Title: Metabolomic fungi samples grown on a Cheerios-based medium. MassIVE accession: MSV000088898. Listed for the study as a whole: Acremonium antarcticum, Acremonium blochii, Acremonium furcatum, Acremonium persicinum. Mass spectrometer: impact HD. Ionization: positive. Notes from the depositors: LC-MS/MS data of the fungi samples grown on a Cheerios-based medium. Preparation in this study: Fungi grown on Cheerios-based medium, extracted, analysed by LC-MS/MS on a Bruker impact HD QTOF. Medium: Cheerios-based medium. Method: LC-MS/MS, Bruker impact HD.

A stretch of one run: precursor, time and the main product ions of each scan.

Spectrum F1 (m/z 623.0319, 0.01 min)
289.9468   37;
331.9538   68;
333.9508   42;
351.9640   43;
353.9551   36;
393.9707   111;
395.9661   44;
413.9772   130;
415.9724   81;
455.9863   142;
457.9902   38;
475.9964   152;
477.9892   309;
494.0071   41;
540.0071   842;
541.0107   115;
558.0168   320;
559.0156   43;
623.0309   1000

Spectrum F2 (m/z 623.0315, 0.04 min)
289.9432   58;
290.9269   45;
291.9362   42;
331.9533   68;
351.9628   41;
393.9721   172;
413.9781   155;
415.9720   107;
416.9685   48;
455.9866   186;
457.9842   54;
475.9934   153;
477.9901   366;
478.9941   63;
540.0070   824;
541.0106   121;
558.0161   299;
623.0315   1000

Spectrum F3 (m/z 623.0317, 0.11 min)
289.9436   37;
291.9398   44;
329.9597   35;
331.9539   86;
351.9597   67;
353.9549   36;
393.9696   125;
413.9773   103;
415.9711   109;
455.9866   122;
457.9857   48;
475.9948   195;
477.9920   309;
478.9958   43;
540.0068   781;
541.0100   88;
558.0158   199;
623.0334   1000

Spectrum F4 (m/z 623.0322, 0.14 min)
125.9932   35;
289.9421   39;
331.9517   84;
351.9612   40;
373.9662   48;
393.9715   139;
413.9788   107;
415.9723   93;
455.9863   160;
457.9800   46;
475.9922   184;
477.9878   349;
540.0058   738;
541.0089   95;
558.0157   254;
623.0329   1000

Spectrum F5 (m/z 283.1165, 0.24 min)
97.0674   21;
111.0455   20;
111.0817   19;
119.0384   25;
123.0770   32;
131.0012   25;
134.0612   40;
135.0312   98;
136.0631   295;
137.0594   24;
138.0954   22;
148.0778   19;
149.0127   32;
152.0571   394;
153.0417   64;
153.0601   49;
161.0980   27;
179.1057   31;
218.1215   23;
235.1426   28;
281.1508   61;
283.1161   1000

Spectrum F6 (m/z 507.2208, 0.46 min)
265.1053   1000;
266.1090   113;
267.1221   676;
268.1233   77;
269.1344   48;
283.1153   83

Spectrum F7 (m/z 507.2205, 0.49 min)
265.1059   1000;
266.1081   145;
267.1212   784;
268.1212   83;
283.1182   73

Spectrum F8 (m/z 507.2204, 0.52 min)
265.1057   1000;
266.1075   160;
267.1198   397;
283.1186   90

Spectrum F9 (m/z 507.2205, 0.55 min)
265.1055   1000;
266.1075   111;
267.1199   138;
283.1175   140

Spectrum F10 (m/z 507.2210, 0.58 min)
265.1061   1000;
266.1092   141;
267.1205   219;
283.1155   118

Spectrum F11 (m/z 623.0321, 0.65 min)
289.9453   35;
329.9617   35;
331.9564   76;
333.9504   44;
351.9594   74;
353.9575   41;
393.9706   131;
413.9788   106;
415.9740   72;
455.9893   114;
457.9865   52;
475.9936   225;
477.9899   256;
540.0062   697;
541.0087   82;
558.0171   207;
623.0320   1000

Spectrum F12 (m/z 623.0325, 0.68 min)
289.9457   46;
291.9362   37;
331.9519   108;
353.9563   40;
393.9708   148;
413.9787   107;
415.9712   72;
455.9864   132;
475.9919   149;
477.9886   309;
478.9931   36;
540.0056   747;
541.0092   116;
558.0178   239;
623.0323   1000

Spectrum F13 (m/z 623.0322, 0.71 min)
290.9286   42;
329.9577   40;
331.9556   96;
351.9600   69;
353.9560   54;
393.9703   109;
413.9763   70;
415.9739   96;
455.9860   132;
457.9825   38;
475.9961   198;
477.9879   304;
540.0064   922;
541.0065   83;
558.0176   242;
623.0325   1000

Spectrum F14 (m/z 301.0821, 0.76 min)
79.0559   69;
81.0693   86;
95.0847   63;
107.0623   89;
108.0698   212;
109.0654   151;
137.0624   106;
149.0567   61;
159.0764   72;
161.0942   53;
185.0825   296;
186.0894   1000;
187.0986   57;
204.0334   57;
205.1167   56;
219.0437   163;
221.0597   434;
222.0621   92;
223.0557   254;
243.0412   53;
247.0919   52;
265.1100   86

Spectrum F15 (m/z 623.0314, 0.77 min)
269.9386   44;
289.9420   39;
291.9396   50;
331.9536   67;
351.9622   87;
393.9710   135;
413.9778   77;
415.9744   114;
455.9859   144;
457.9863   51;
475.9948   159;
477.9881   266;
540.0068   711;
541.0075   78;
558.0175   270;
623.0337   1000

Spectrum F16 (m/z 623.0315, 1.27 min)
269.9341   38;
287.9455   38;
289.9424   55;
331.9553   120;
351.9601   72;
393.9724   121;
413.9761   95;
415.9756   104;
455.9877   137;
475.9954   88;
477.9905   366;
478.9874   58;
540.0070   721;
541.0049   94;
558.0144   236;
623.0314   1000

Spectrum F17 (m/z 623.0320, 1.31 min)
289.9432   69;
331.9568   71;
351.9595   59;
393.9711   128;
413.9771   77;
415.9704   102;
455.9878   162;
457.9866   49;
475.9966   123;
477.9880   284;
478.9954   42;
540.0063   824;
541.0086   101;
558.0148   315;
559.0182   54;
623.0328   1000

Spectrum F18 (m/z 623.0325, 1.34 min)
289.9445   37;
331.9545   92;
351.9604   72;
353.9538   37;
373.9611   35;
393.9735   142;
413.9771   109;
415.9723   87;
455.9875   125;
457.9821   49;
475.9939   105;
477.9900   267;
540.0055   806;
541.0095   107;
558.0172   223;
559.0195   41;
623.0319   1000

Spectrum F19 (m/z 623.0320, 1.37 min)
269.9397   36;
290.9258   36;
291.9380   37;
311.9494   43;
331.9544   86;
351.9627   45;
393.9717   146;
413.9773   109;
415.9748   108;
455.9871   122;
457.9795   42;
475.9942   144;
477.9909   261;
540.0063   732;
541.0116   109;
558.0146   242;
623.0321   1000

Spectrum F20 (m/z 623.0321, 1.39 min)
331.9556   89;
351.9621   58;
393.9715   145;
413.9758   100;
415.9731   95;
455.9869   146;
457.9847   75;
475.9940   184;
477.9890   274;
540.0065   736;
541.0081   101;
558.0182   273;
559.0223   50;
623.0333   1000

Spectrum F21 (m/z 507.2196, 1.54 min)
209.0815   68;
249.1089   52;
265.1056   1000;
266.1107   141;
267.1212   315

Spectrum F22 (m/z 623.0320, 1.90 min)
269.9377   44;
287.9482   44;
289.9451   55;
290.9307   45;
291.9408   60;
331.9524   103;
351.9619   87;
353.9522   69;
393.9712   201;
395.9659   44;
413.9744   89;
415.9736   126;
455.9884   162;
457.9800   64;
475.9942   169;
477.9897   287;
478.9908   52;
540.0065   877;
541.0105   87;
558.0184   316;
559.0114   47;
623.0320   1000

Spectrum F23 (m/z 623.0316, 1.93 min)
289.9438   68;
331.9573   89;
333.9462   37;
351.9608   71;
353.9537   47;
393.9724   162;
395.9658   40;
413.9760   162;
415.9710   109;
455.9854   152;
475.9932   221;
477.9900   364;
478.9892   43;
540.0064   835;
541.0046   104;
558.0160   265;
559.0181   49;
623.0320   1000

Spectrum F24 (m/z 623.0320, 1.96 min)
287.9503   48;
289.9447   66;
291.9409   48;
329.9574   39;
331.9531   101;
351.9638   58;
353.9598   39;
393.9697   212;
413.9768   130;
415.9740   99;
455.9880   169;
457.9804   44;
475.9927   178;
477.9900   362;
540.0065   834;
541.0107   131;
558.0163   273;
623.0314   1000

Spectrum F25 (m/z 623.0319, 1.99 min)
125.9921   46;
269.9364   39;
289.9433   49;
329.9569   38;
331.9564   96;
351.9595   72;
393.9691   158;
413.9766   119;
415.9728   121;
455.9874   149;
475.9937   209;
477.9873   368;
478.9905   52;
540.0053   773;
541.0080   105;
558.0152   267;
623.0320   1000

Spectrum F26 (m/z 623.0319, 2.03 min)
289.9424   46;
311.9510   35;
331.9567   74;
351.9635   48;
353.9529   43;
373.9665   42;
393.9708   181;
413.9758   123;
415.9756   110;
416.9553   41;
455.9866   179;
457.9840   38;
475.9946   160;
477.9884   316;
478.9830   38;
540.0054   779;
541.0084   109;
558.0153   290;
623.0325   1000

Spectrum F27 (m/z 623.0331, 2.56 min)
331.9545   90;
351.9588   49;
373.9636   36;
393.9727   153;
413.9761   91;
415.9723   91;
455.9883   140;
457.9866   53;
475.9952   159;
477.9905   295;
540.0063   729;
541.0057   104;
558.0172   267;
623.0325   1000

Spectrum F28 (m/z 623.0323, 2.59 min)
204.9768   41;
289.9452   40;
331.9567   71;
351.9603   70;
393.9707   137;
413.9757   117;
415.9728   87;
455.9873   131;
457.9849   62;
475.9933   178;
477.9904   320;
478.9932   41;
540.0063   933;
541.0085   144;
558.0165   298;
623.0329   1000

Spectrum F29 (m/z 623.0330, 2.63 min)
331.9553   87;
351.9590   52;
353.9608   39;
393.9676   144;
413.9785   116;
414.9726   39;
415.9725   122;
416.9754   37;
455.9880   147;
457.9874   36;
475.9937   136;
477.9891   290;
478.9878   37;
540.0073   745;
541.0076   110;
558.0183   250;
559.0189   43;
623.0320   1000

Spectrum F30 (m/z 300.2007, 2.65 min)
84.0824   100;
102.0918   773;
123.0803   78;
123.1187   454;
128.1062   102;
143.0920   85;
145.0474   277;
151.0387   86;
159.0655   188;
162.0688   86;
192.0241   88;
193.0310   367;
193.0489   387;
193.1376   251;
194.0381   101;
202.1084   1000;
203.1122   103;
209.0297   211;
210.0318   83;
211.0302   121;
215.0223   85;
216.1248   294

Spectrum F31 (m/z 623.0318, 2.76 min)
331.9569   91;
351.9600   79;
373.9662   43;
393.9717   135;
395.9675   49;
413.9745   110;
415.9706   124;
455.9885   99;
475.9943   172;
477.9891   251;
478.9882   44;
540.0064   838;
541.0100   91;
558.0154   216;
559.0199   37;
623.0325   1000

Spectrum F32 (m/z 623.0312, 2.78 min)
287.9492   40;
289.9429   46;
331.9515   45;
333.9500   34;
351.9604   65;
373.9689   41;
393.9702   154;
395.9724   34;
413.9807   76;
415.9709   113;
455.9887   159;
457.9857   41;
475.9955   130;
477.9896   250;
478.9920   38;
540.0049   803;
541.0086   60;
558.0170   224;
623.0330   1000

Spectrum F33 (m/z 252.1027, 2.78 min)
105.0687   74;
106.0720   54;
117.0716   53;
119.0888   48;
123.0805   50;
130.0661   97;
133.0687   53;
137.0600   119;
137.0976   101;
147.0427   149;
153.0937   53;
158.0596   110;
160.0733   63;
161.0612   148;
172.9895   57;
175.1031   52;
189.0551   97;
193.0866   54;
198.0862   49;
207.0662   255;
224.1151   72;
252.1019   1000

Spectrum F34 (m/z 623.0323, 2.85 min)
289.9491   45;
331.9557   90;
351.9636   72;
373.9635   50;
393.9696   121;
413.9778   88;
415.9763   97;
455.9896   114;
457.9852   38;
475.9958   204;
477.9893   266;
478.9931   44;
540.0060   800;
541.0026   51;
558.0146   215;
559.0187   38;
623.0322   1000

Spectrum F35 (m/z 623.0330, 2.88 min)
289.9471   59;
331.9568   86;
351.9594   60;
353.9577   55;
378.1986   49;
391.9775   43;
393.9717   141;
395.9659   41;
413.9760   156;
415.9747   104;
455.9875   139;
457.9863   45;
475.9994   107;
477.9897   267;
540.0062   980;
541.0096   149;
558.0171   297;
623.0322   1000

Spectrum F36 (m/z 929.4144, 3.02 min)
299.1644   70;
323.1284   52;
341.1388   42;
345.1341   47;
383.1864   75;
393.1704   60;
411.1806   475;
412.1846   124;
429.1915   1000;
430.1947   250;
431.1968   45;
447.2019   216;
448.2053   55;
465.2130   139

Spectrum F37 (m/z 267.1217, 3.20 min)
137.0611   89;
151.0396   193;
153.0545   183;
159.0809   98;
161.0965   109;
174.0681   72;
178.0338   305;
179.0348   288;
181.0504   141;
187.0772   108;
189.0923   274;
191.0353   81;
195.0303   235;
197.0459   158;
207.1032   163;
209.0456   1000;
209.0815   207;
210.0484   70;
217.0573   88;
232.0816   69;
250.0903   64;
251.0923   71

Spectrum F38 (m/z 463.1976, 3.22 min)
191.0354   92;
193.0860   85;
231.0649   91;
235.0998   76;
245.0806   86;
253.0848   95;
263.0934   347;
265.0876   89;
269.0800   79;
271.0570   103;
273.0765   82;
283.0984   86;
299.0889   93;
311.1336   77;
313.1065   105;
315.0878   145;
339.1245   99;
367.1565   139;
375.1297   97;
427.1770   154;
461.1640   1000;
463.1978   624

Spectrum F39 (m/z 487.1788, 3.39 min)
165.0372   165;
227.0707   186;
251.0699   113;
265.0868   138;
279.1014   319;
285.0595   125;
291.1020   160;
305.1161   182;
317.1154   120;
321.1131   146;
323.0740   245;
325.0894   298;
331.1312   188;
339.1057   156;
350.0975   112;
365.1220   1000;
366.1252   233;
367.1048   151;
381.1518   240;
405.1524   247;
423.1636   470;
424.1679   167

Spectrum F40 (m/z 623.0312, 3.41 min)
289.9406   47;
291.9362   43;
329.9570   40;
331.9518   65;
351.9604   69;
353.9539   57;
393.9694   162;
395.9657   46;
413.9753   126;
415.9711   88;
455.9862   179;
475.9958   181;
477.9879   363;
540.0065   779;
541.0066   93;
558.0157   304;
623.0307   1000

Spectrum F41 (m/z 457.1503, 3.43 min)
241.0897   294;
254.0932   237;
269.0821   474;
270.0916   220;
271.0959   266;
282.0889   587;
283.0960   426;
285.0789   244;
297.0769   706;
298.0816   376;
299.0927   299;
309.1119   300;
311.0953   423;
311.1295   479;
312.0970   218;
313.1116   216;
323.1287   218;
337.1056   408;
351.1203   342;
369.0966   1000;
370.1011   212;
457.1534   248

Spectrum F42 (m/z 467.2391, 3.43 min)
116.0709   225;
137.0596   121;
138.0569   77;
141.0569   94;
178.0501   188;
192.0667   76;
209.0785   98;
219.1061   63;
225.1093   91;
229.1568   71;
234.1143   486;
235.1168   132;
236.1267   121;
264.0881   228;
288.1564   67;
306.1668   158;
307.1743   77;
321.1105   162;
377.1713   1000;
378.1757   355;
379.1781   60;
465.1566   91

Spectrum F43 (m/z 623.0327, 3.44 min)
289.9424   82;
325.1616   36;
331.9536   95;
333.9539   42;
351.9627   70;
353.9535   43;
373.9670   43;
393.9706   132;
395.9688   40;
413.9761   106;
415.9730   88;
455.9882   201;
457.9810   48;
475.9941   130;
477.9893   340;
478.9978   37;
540.0067   840;
541.0107   87;
558.0157   256;
559.0211   37;
623.0309   1000

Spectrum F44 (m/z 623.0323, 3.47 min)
254.0800   64;
289.9445   51;
290.9297   47;
331.9560   71;
351.9621   51;
393.9717   146;
395.9719   40;
413.9761   150;
415.9732   124;
455.9898   114;
457.9807   57;
475.9929   166;
477.9873   315;
478.9883   59;
540.0055   839;
541.0050   92;
558.0142   294;
623.0322   1000

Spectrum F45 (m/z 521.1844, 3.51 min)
123.0440   92;
123.0813   92;
177.0562   67;
181.0835   142;
209.0766   129;
221.1134   71;
223.0986   105;
225.1128   69;
235.1332   124;
237.1085   89;
249.1125   341;
250.1134   68;
293.0960   74;
293.1356   338;
293.1711   168;
295.1159   612;
295.1528   1000;
296.1191   113;
296.1573   120;
297.1265   191;
337.1088   85;
519.2806   81

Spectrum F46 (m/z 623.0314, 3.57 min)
168.0044   36;
331.9539   71;
351.9602   43;
353.9580   47;
393.9677   110;
413.9749   84;
415.9716   90;
455.9889   114;
457.9880   55;
475.9929   180;
477.9900   261;
478.9936   36;
540.0071   775;
541.0088   122;
558.0183   237;
559.0197   42;
623.0303   1000

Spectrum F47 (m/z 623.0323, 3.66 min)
125.9921   45;
287.9482   61;
289.9443   51;
311.1045   54;
331.9546   85;
333.9500   47;
351.9600   67;
353.9545   39;
391.9709   46;
393.9717   139;
413.9727   106;
415.9757   102;
455.9897   114;
475.9946   206;
477.9889   339;
478.9864   56;
540.0057   925;
541.0109   135;
558.0174   243;
623.0319   1000

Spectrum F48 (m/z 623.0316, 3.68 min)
269.9402   48;
287.9487   37;
289.9405   42;
290.9297   44;
311.1072   79;
329.9622   46;
331.9554   79;
351.9629   73;
393.9698   187;
395.9656   43;
413.9764   158;
415.9729   110;
455.9878   145;
457.9885   52;
475.9931   145;
477.9900   337;
494.0077   39;
540.0071   732;
541.0052   72;
558.0179   313;
623.0316   1000

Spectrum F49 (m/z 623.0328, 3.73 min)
181.0880   37;
269.9376   42;
290.9262   48;
291.9333   43;
321.1690   48;
329.9615   41;
331.9551   101;
333.9529   39;
351.9641   71;
393.9742   130;
395.9632   43;
413.9805   85;
415.9685   46;
455.9886   158;
475.9958   162;
477.9907   284;
496.0120   39;
540.0061   841;
541.0106   104;
558.0146   267;
559.0183   36;
623.0341   1000

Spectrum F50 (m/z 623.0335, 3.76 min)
123.0434   44;
290.9296   48;
309.9520   39;
331.9537   51;
351.9601   69;
353.9572   41;
393.9748   142;
413.9771   105;
415.9701   147;
455.9874   165;
457.9841   45;
475.9954   193;
477.9862   305;
540.0058   788;
541.0068   90;
558.0196   236;
623.0321   1000

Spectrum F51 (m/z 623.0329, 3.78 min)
209.0792   42;
269.9360   52;
289.9421   45;
290.9282   63;
291.9375   45;
331.9561   59;
349.9678   39;
351.9589   91;
353.9551   64;
393.9700   178;
413.9747   144;
415.9726   114;
455.9873   128;
457.9821   81;
475.9966   140;
477.9920   267;
478.9849   49;
540.0070   741;
541.0071   89;
558.0172   257;
559.0172   42;
623.0316   1000

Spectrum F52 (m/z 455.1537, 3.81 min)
307.0983   45;
321.0572   198;
322.0598   61;
339.0734   59;
351.1098   41;
355.1005   85;
361.0909   47;
362.0965   224;
363.0962   65;
364.0764   292;
365.0833   115;
369.1146   56;
379.1011   1000;
380.1037   274;
381.0993   68;
385.2032   50;
397.1119   609;
398.1133   173;
409.1454   81;
427.1615   107;
437.1403   43;
455.1512   94

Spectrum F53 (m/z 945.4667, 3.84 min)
341.0269   7;
420.1862   10;
421.2687   6;
457.2192   8;
481.2231   60;
481.7240   32;
482.2260   10;
485.2157   38;
486.2142   21;
487.2188   7;
489.2082   7;
503.2272   32;
504.2268   20;
505.2336   5;
526.2927   7;
924.4938   10;
925.4839   7;
942.4630   16;
942.9652   18;
943.4684   13;
945.4677   1000

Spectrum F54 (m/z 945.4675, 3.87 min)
310.2349   7;
420.1842   6;
457.2183   6;
474.7226   5;
481.2228   43;
481.7236   31;
482.2270   13;
482.7212   6;
485.2152   35;
486.2203   23;
489.2103   9;
503.2260   39;
504.2310   28;
505.2277   10;
924.4949   11;
928.4523   6;
942.4593   16;
942.9676   19;
943.4571   12;
945.4683   1000

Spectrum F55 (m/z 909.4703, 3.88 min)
241.0964   42;
258.1240   78;
273.1880   89;
291.1951   65;
308.2236   96;
328.1398   43;
419.2551   100;
420.1858   75;
443.2063   94;
444.2021   74;
453.1942   55;
461.2154   81;
471.1991   718;
472.2059   222;
473.2117   43;
481.2275   62;
485.2168   102;
489.2111   1000;
490.2142   298;
491.2145   82;
880.4606   55;
907.4641   74

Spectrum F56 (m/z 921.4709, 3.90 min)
241.0979   46;
258.1247   68;
273.1859   48;
281.1504   54;
291.1968   100;
308.2232   148;
419.2559   112;
420.1892   146;
457.2202   105;
485.2156   1000;
486.2186   261;
487.2208   43;
503.2262   721;
504.2293   187;
903.4611   43;
904.4555   43;
921.4714   130

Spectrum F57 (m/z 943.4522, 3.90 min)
442.1645   8;
480.2162   36;
480.7157   17;
481.2168   8;
481.7203   7;
485.2172   46;
486.2186   26;
487.2169   7;
503.2268   41;
504.2285   21;
505.2266   10;
524.2708   6;
922.4749   6;
923.4854   10;
940.4511   7;
940.9431   6;
941.4486   15;
943.4533   1000

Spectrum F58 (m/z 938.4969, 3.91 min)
273.1882   52;
291.1942   132;
308.2207   85;
341.1603   72;
419.2569   89;
420.1859   181;
420.2643   56;
457.2209   72;
475.2310   61;
480.2184   177;
480.7156   128;
481.2198   105;
485.2139   867;
486.2148   360;
501.2101   64;
503.2281   1000;
504.2312   292;
893.4897   59;
903.4749   73;
921.4727   248;
922.4727   102;
923.4777   56

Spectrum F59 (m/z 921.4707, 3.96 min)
170.1182   41;
241.0987   52;
258.1248   68;
273.1862   58;
281.1497   52;
291.1967   107;
308.2231   149;
419.2559   119;
420.1894   142;
457.2200   106;
485.2154   1000;
486.2185   268;
487.2215   42;
503.2260   668;
504.2293   184;
903.4607   44;
921.4703   126

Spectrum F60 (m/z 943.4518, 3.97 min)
181.0822   6;
251.1274   9;
308.2267   6;
453.1848   10;
472.2263   6;
480.2158   42;
480.7169   21;
481.2213   9;
485.2147   26;
486.2203   26;
487.2156   10;
488.2044   8;
503.2274   25;
504.2272   24;
524.2717   6;
923.4717   7;
925.4374   8;
926.4366   6;
940.4387   10;
940.9410   8;
941.4409   91;
943.4526   1000
